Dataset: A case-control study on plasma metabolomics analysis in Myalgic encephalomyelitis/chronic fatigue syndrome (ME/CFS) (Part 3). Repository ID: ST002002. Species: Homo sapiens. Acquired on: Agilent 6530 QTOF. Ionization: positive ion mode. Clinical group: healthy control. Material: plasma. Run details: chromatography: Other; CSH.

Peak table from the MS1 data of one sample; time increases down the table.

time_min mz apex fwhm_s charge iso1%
5.01 865.513 3.7e3 6 - -
5.01 606.975 3.4e3 25 - -
5.01 560.945 2.4e3 5 - -
5.01 1616.147 7.0e3 7 1 96
5.01 812.566 5.9e3 6 - -
5.01 1594.151 4.2e3 5 - -
5.01 866.634 3.5e3 3 - -
5.01 1613.122 3.1e3 3 - -
5.01 728.569 2.6e3 4 - -
5.01 1572.127 2.5e3 2 1 81
5.01 802.592 2.1e3 4 - -
5.02 1665.000 4.8e3 3 1 94
5.02 793.048 4.5e3 3 - -
5.02 350.265 4.2e3 4 - -
5.02 1669.015 3.2e3 2 1 55
5.02 813.554 3.1e3 7 - -
5.02 165.113 2.8e3 4 - -
5.02 352.248 2.4e3 7 - -
5.03 178.121 4.4e3 44 - -
5.03 896.469 3.9e3 8 - -
5.03 1607.102 3.6e3 5 - -
5.03 559.943 2.7e3 8 - -
5.03 748.528 2.4e3 4 - -
5.04 1631.111 7.0e3 8 1 61
5.04 1551.121 4.6e3 7 - -
5.04 1490.111 4.4e3 4 1 80
5.04 520.883 4.0e3 15 - -
5.04 562.946 3.9e3 3 - -
5.04 1184.337 3.9e3 4 2 105
5.04 1171.325 3.5e3 3 2 156
5.04 700.570 3.4e3 4 - -
5.04 1552.611 3.3e3 5 1 69
5.04 1463.146 3.2e3 3 1 90
5.04 1554.107 2.5e3 6 - -
5.04 166.101 2.4e3 3 - -
5.04 1565.602 2.1e3 4 - -
5.05 538.163 8.0e3 4 - -
5.05 876.660 3.0e3 7 - -
5.05 1646.029 2.9e3 2 - -
5.05 1622.075 2.8e3 7 1 75
